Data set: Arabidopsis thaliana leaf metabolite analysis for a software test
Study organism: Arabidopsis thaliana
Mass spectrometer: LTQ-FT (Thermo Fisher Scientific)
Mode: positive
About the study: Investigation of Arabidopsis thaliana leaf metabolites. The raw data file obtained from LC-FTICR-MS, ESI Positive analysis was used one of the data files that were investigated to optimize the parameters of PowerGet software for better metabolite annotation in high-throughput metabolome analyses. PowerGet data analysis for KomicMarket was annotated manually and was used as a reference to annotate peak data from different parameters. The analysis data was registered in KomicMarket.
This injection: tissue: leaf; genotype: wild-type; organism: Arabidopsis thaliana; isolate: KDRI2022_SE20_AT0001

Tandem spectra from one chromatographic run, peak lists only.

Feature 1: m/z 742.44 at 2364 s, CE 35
- s (25-100%): 655.62 693.24 607.38 646.51 723.90 601.54
- m (5-25%): 630.72 681.05 606.21 598.06 497.13 608.31 715.00 519.46 705.21 513.12 629.84 451.09 611.07 400.98 597.33 375.24 351.25 609.49 533.33 350.45 465.30 449.01

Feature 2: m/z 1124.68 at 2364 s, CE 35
- s (25-100%): 1066.63
- m (5-25%): 1106.64 1065.74 995.69
- w (0-5%): 1105.94 1096.73 1038.57

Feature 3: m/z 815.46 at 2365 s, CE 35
- s (25-100%): 505.24 551.29
- m (5-25%): 523.30 533.22 717.32 771.45
- w (0-5%): 653.42 453.23 703.47 506.23

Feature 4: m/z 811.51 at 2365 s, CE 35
- s (25-100%): 736.64 680.45
- m (5-25%): 679.75 788.19 737.46 722.64 666.51 801.79 793.20 794.01
- w (0-5%): 728.10 788.96 665.77 723.47 308.14 681.36

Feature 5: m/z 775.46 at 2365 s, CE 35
- s (25-100%): 535.21 757.30 481.18 465.27 613.40 551.16 595.21 519.28
- m (5-25%): 739.29 705.32 505.21 703.46 577.19 497.30 721.37 521.35 707.51 349.21 717.40 275.21 677.20 631.33 511.45 691.46 247.37 729.39 321.30 533.50

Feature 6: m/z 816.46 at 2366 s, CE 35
- s (25-100%): 505.26 551.24
- m (5-25%): 506.24 523.22 552.37 533.27 717.40
- w (0-5%): 703.33 524.29 453.26 653.36 771.44 718.37

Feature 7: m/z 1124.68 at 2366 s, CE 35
- s (25-100%): 1066.63 1065.60
- m (5-25%): 1106.57 1105.65 995.62 1038.62
- w (0-5%): 994.58 1096.59 1037.59 1095.54

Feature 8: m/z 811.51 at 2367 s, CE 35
- s (25-100%): 736.64 680.55 679.88
- m (5-25%): 737.48 788.15 722.72 666.12 801.74 793.91
- w (0-5%): 723.67 788.99 681.32 727.66 308.27 666.94 793.23 728.61 533.34

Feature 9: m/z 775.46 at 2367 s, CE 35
- s (25-100%): 757.38 551.22 465.15 613.33 535.21 481.22 595.35 519.35
- m (5-25%): 739.30 275.32 505.28 729.39 707.47 497.28 721.41 265.16 321.31 703.35 577.44 483.24 705.33 515.40 523.19 349.23 637.34 533.50 511.30 659.34

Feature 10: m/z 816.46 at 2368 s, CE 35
- s (25-100%): 505.19 551.21
- m (5-25%): 506.21 552.32 717.38 523.24
- w (0-5%): 703.34 453.23 718.36 533.27 653.29

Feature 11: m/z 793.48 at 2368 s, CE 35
- s (25-100%): 665.42 416.43 775.34 707.30 553.28 483.05 735.18 664.24
- m (5-25%): 396.87 271.42 595.31 776.46 565.29 726.37 537.39 469.22 681.64 467.20 715.78 695.49 265.57 439.26 743.80 540.10 367.16 515.56 501.20 409.68

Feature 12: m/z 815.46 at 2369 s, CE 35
- s (25-100%): 505.18 551.25
- m (5-25%): 717.32
- w (0-5%): 453.25 653.32 703.30 523.19 506.21

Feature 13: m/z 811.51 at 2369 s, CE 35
- s (25-100%): 736.62 680.46 737.38
- m (5-25%): 679.73 788.11 722.69 666.49 793.97 788.92 801.76 727.90 665.75 793.09
- w (0-5%): 723.45 308.24 456.18

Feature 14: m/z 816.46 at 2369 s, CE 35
- s (25-100%): 505.24 551.28 506.21
- m (5-25%): 552.38 717.35
- w (0-5%): 453.21 703.34 523.23 718.38 653.38

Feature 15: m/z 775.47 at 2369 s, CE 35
- s (25-100%): 465.26 551.24
- m (5-25%): 481.30 595.36 613.30 757.27 535.37 519.26 705.42
- w (0-5%): 321.23 739.37 275.26 497.34 293.16 265.16 349.19 489.48 703.41 721.48 333.31 691.39 493.47 619.41 505.30

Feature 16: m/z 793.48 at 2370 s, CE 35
- s (25-100%): 665.45 664.15 775.44 469.09 707.33 613.41 396.26 695.48 501.12 349.21
- m (5-25%): 331.17 416.37 533.13 467.24 551.39 583.33 743.66 499.98 595.41 483.95 355.36 653.55 689.32 597.24 338.97 731.57 468.11 748.47

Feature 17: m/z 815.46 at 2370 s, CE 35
- s (25-100%): 505.17 551.23
- m (5-25%): 717.33 453.33
- w (0-5%): 703.35 653.48 506.14 733.38

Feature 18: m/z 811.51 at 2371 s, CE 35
- s (25-100%): 736.65 680.11
- m (5-25%): 737.42 788.12 722.65 666.05 793.56 680.93 801.63 728.04
- w (0-5%): 788.81 723.45 666.93 538.19 439.18 802.37 792.74 789.44 671.76

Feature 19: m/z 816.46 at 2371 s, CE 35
- s (25-100%): 505.19 551.23 506.19
- m (5-25%): 552.32 717.36
- w (0-5%): 703.28 453.22 718.46 439.25 653.32

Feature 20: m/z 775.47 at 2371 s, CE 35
- s (25-100%): 465.19 551.25 613.35
- m (5-25%): 595.34 757.40 535.38 481.21 519.22 739.37 721.36 321.22 705.34 339.33 649.48
- w (0-5%): 703.48 577.38 466.18 679.27 497.40 337.36 365.08 275.08 293.25 333.22 631.35 265.33 691.55 619.30

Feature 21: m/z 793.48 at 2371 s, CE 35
- s (25-100%): 665.25 664.31 775.31 707.51 469.41 551.00 634.39
- m (5-25%): 565.57 673.79 663.09 709.58 681.32 505.73 321.32 566.26 439.57 774.38 516.44 512.34 440.37 537.27 717.56 765.35 383.46 519.31 733.42 396.19 631.09

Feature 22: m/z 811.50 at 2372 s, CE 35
- s (25-100%): 737.00 680.11 736.30
- m (5-25%): 788.11 666.11 681.02 723.03 794.00 722.32 801.70 788.99 793.30 727.63
- w (0-5%): 737.95 308.24 666.98 538.22 728.62 439.32 671.52 792.59 802.48 456.17 555.25

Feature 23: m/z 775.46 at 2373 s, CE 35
- s (25-100%): 465.20 551.25
- m (5-25%): 613.33 595.26 757.30 705.40 481.19
- w (0-5%): 321.23 519.29 333.23 721.34 275.29 739.31 349.24 535.20 466.23 293.29

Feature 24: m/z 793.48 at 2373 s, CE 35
- s (25-100%): 665.52 775.43 706.54 664.46 707.21 761.70 567.37 465.42 416.86 746.31 537.20 441.41 497.13 727.84 663.41 630.42 568.45
- m (5-25%): 693.51 654.64 416.26 551.34 469.01 565.51 481.30 367.71 312.15 631.30 439.16

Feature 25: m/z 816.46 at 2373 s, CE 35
- s (25-100%): 505.24 551.27 506.29
- m (5-25%): 552.30 717.34
- w (0-5%): 453.23 703.33 718.41 653.37

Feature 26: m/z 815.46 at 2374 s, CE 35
- s (25-100%): 505.20 551.23
- m (5-25%): 717.27
- w (0-5%): 453.29 703.27 506.18

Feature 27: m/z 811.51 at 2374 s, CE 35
- s (25-100%): 736.66 680.12
- m (5-25%): 788.10 737.38 722.68 666.11 681.05 788.93 793.21 794.01 801.70
- w (0-5%): 723.47 308.22 738.01 728.44 727.62 671.52 456.18

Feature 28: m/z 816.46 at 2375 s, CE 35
- s (25-100%): 505.24 551.25
- m (5-25%): 506.23 552.28 717.38
- w (0-5%): 703.32 453.20 718.43

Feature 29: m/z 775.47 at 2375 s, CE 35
- s (25-100%): 465.21 551.27
- m (5-25%): 613.34 595.38 757.29 705.22
- w (0-5%): 739.13 333.22 321.32 481.26 649.41 519.30

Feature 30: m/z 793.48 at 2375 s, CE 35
- s (25-100%): 416.52 707.42 664.48 665.27 349.15 396.25 775.55 613.39 743.90 757.20
- m (5-25%): 565.26 469.19 551.43 537.39 303.10 567.32 761.14 267.21 439.60 578.98 397.12 759.01 582.24 305.24 333.42 432.10 681.39 499.61

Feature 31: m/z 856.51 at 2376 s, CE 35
- s (25-100%): 838.39 806.37
- m (5-25%): 533.27 514.42 565.31 564.39 824.32 839.31
- w (0-5%): 758.65 624.57 695.34 532.12 793.07 501.28 815.43 571.69 595.33 521.48 374.44 630.95 534.14 552.15 645.38 325.28 604.11 448.27 531.51 641.41

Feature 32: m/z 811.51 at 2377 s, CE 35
- s (25-100%): 736.91 680.19
- m (5-25%): 788.26 681.00 666.10 722.68 788.97 793.74
- w (0-5%): 723.44 801.87 728.04 737.89 308.13 794.42

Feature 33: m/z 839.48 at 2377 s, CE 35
- s (25-100%): 533.23 547.34
- m (5-25%): 677.37 534.18 821.37 749.57 708.10 561.17 537.34 807.13 593.45 425.77 609.50 681.39 575.25 519.51 516.23 625.36
- w (0-5%): 725.31 579.41 640.56 613.36 726.53 349.30 556.31 525.28 649.45 548.32

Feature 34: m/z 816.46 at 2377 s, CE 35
- s (25-100%): 505.24 551.26 506.22
- m (5-25%): 552.23 717.32
- w (0-5%): 453.18 703.35 653.38 718.29 439.21 523.20

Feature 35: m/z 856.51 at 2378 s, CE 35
- s (25-100%): 838.40 806.43
- m (5-25%): 533.38 564.29 565.29 771.90 623.52 532.53 514.24 760.56 824.47 445.27 550.25 377.39 782.32 284.12 436.21 693.90 363.41
- w (0-5%): 845.23 534.47 831.12 695.71 582.47 471.31 759.27 781.63 546.22

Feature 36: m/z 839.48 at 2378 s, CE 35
- s (25-100%): 547.22 533.24
- m (5-25%): 681.30 677.47 317.45 439.77 561.22 821.46
- w (0-5%): 457.20 624.20 749.36 385.20 329.25 529.18 537.66 311.22 475.15 707.63 693.45 593.10 655.31 582.93 613.29 627.08 469.06 442.14 544.15 727.32

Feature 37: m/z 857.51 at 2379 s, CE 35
- s (25-100%): 839.43 533.33 565.19
- m (5-25%): 813.47 807.61 695.36 816.12 439.40 743.41 675.38 759.56 806.56 547.47 745.22 771.46 687.39
- w (0-5%): 347.16 566.25 713.36 773.82 546.82 503.28 731.47 445.36 758.18 549.30 424.07 325.24

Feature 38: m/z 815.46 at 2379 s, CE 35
- s (25-100%): 505.20 551.24
- m (5-25%): 717.48
- w (0-5%): 703.38 453.17 523.35 533.24 506.12 653.40 439.29

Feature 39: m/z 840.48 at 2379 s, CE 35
- s (25-100%): 547.27 533.26 548.21 534.29 677.32
- m (5-25%): 733.84 726.54 601.05 686.48 728.87 265.41 761.77 299.62 441.42 336.30 694.17 275.22 779.77 470.36 529.06 776.57 808.69 323.22 626.28 720.66 806.97 679.42 681.18

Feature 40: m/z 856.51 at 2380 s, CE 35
- s (25-100%): 533.21 806.27 838.40 564.16 796.71 781.44 460.63
- m (5-25%): 475.87 748.72 729.24 566.93 787.36 717.96 565.27 824.70 758.29 514.22 553.24 682.54 549.38 807.05 791.79 696.35 447.32 690.12 695.40 371.24 677.15

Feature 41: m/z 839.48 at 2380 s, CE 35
- s (25-100%): 547.24 533.26
- m (5-25%): 681.24 677.20 749.57 657.32 329.33 497.45 561.32 548.23
- w (0-5%): 317.28 371.17 457.11 807.54 778.72 728.84 655.13 349.36 610.99 820.54 633.34 593.57 553.41 709.53 516.25 719.40 609.04 619.00

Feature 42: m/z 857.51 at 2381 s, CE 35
- s (25-100%): 839.42 533.27 565.30
- m (5-25%): 813.19 564.67 838.72 547.16 439.31 787.35 551.33 639.32 549.27 675.22 695.34 766.93 770.24 566.40 807.37 355.09 438.44
- w (0-5%): 534.11 696.31 771.24 773.47 729.47 603.35 446.38 755.15

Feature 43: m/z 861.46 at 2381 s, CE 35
- s (25-100%): 605.24 689.30 579.29 843.42 648.33 775.24 515.33 580.24 829.38 647.25 665.31 533.19 619.24 523.21
- m (5-25%): 499.27 357.19 469.38 813.40 703.36 429.22 569.35 551.31 537.24 731.36 578.62 549.29 591.25 801.37

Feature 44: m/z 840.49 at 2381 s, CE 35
- s (25-100%): 548.32 534.42 533.26
- m (5-25%): 547.12 328.91 678.08 758.34 831.26 712.45 682.38 715.63 777.35 316.22 561.41 653.24 742.07 456.35 708.85
- w (0-5%): 530.41 372.19 781.44 562.39 506.36 727.49 605.08 790.27 821.69 761.73

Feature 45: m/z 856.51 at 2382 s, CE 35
- s (25-100%): 533.34 838.22 564.27 806.19
- m (5-25%): 639.44 787.65 773.33 793.57 796.59 582.21 744.69 772.56 565.20 531.14 386.52 839.33 466.24
- w (0-5%): 749.38 600.26 506.70 673.42 331.31 241.16 372.36 760.37 479.16 694.59 348.87

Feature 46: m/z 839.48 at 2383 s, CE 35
- s (25-100%): 547.20 533.16
- m (5-25%): 821.16 275.02 558.99
- w (0-5%): 677.55 329.32 719.29 561.42 639.17 593.87 727.30 548.25 741.71 535.50 529.54 457.22 613.25 439.69 315.29 349.41 348.56 779.79

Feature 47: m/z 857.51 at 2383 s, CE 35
- s (25-100%): 839.47 533.33 565.27 813.56
- m (5-25%): 696.48 771.05 769.47 773.57 807.33 639.42 547.41 691.26 594.21 534.30 707.28 698.69 619.45 347.29 695.79 481.10 566.29 413.07 787.40 759.38 821.40
- w (0-5%): 439.12 660.19 788.40

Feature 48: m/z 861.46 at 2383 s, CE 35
- s (25-100%): 605.28 689.28 579.32 843.42 515.23 533.26 775.41 665.34 647.26 648.37 829.36 619.24 580.26 499.20 523.40 357.16
- m (5-25%): 703.36 813.43 469.31 429.14 578.66 569.31 551.29 731.39 537.34 677.42 801.37 591.26

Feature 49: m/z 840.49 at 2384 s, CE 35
- s (25-100%): 534.26 548.38 533.22 547.47
- m (5-25%): 822.49 712.49 566.16 274.15 322.20 686.20 330.22 432.46 777.06 600.44 329.02 682.59 561.18 574.33 804.51
- w (0-5%): 276.43 684.35 371.45 708.56 679.45 662.30 678.28 660.44 313.02

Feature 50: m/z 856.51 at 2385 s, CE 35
- s (25-100%): 564.31 838.32 806.27 533.43
- m (5-25%): 437.30 565.25 824.66 627.33 787.04 441.52 370.25 502.38 742.41 481.12 839.53 507.03
- w (0-5%): 341.38 551.48 796.69 694.44 647.25 316.02 383.25 653.99 489.37 434.02 829.48 771.69

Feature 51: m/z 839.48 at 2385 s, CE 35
- s (25-100%): 533.27 547.27
- m (5-25%): 553.56 329.20 677.58 655.33
- w (0-5%): 681.33 525.20 613.40 708.42 765.69 385.06 793.38 319.57 707.78 559.31 645.47 526.14 433.29 529.23 820.65 661.52 534.39 545.33 659.56 791.43 506.27 809.57
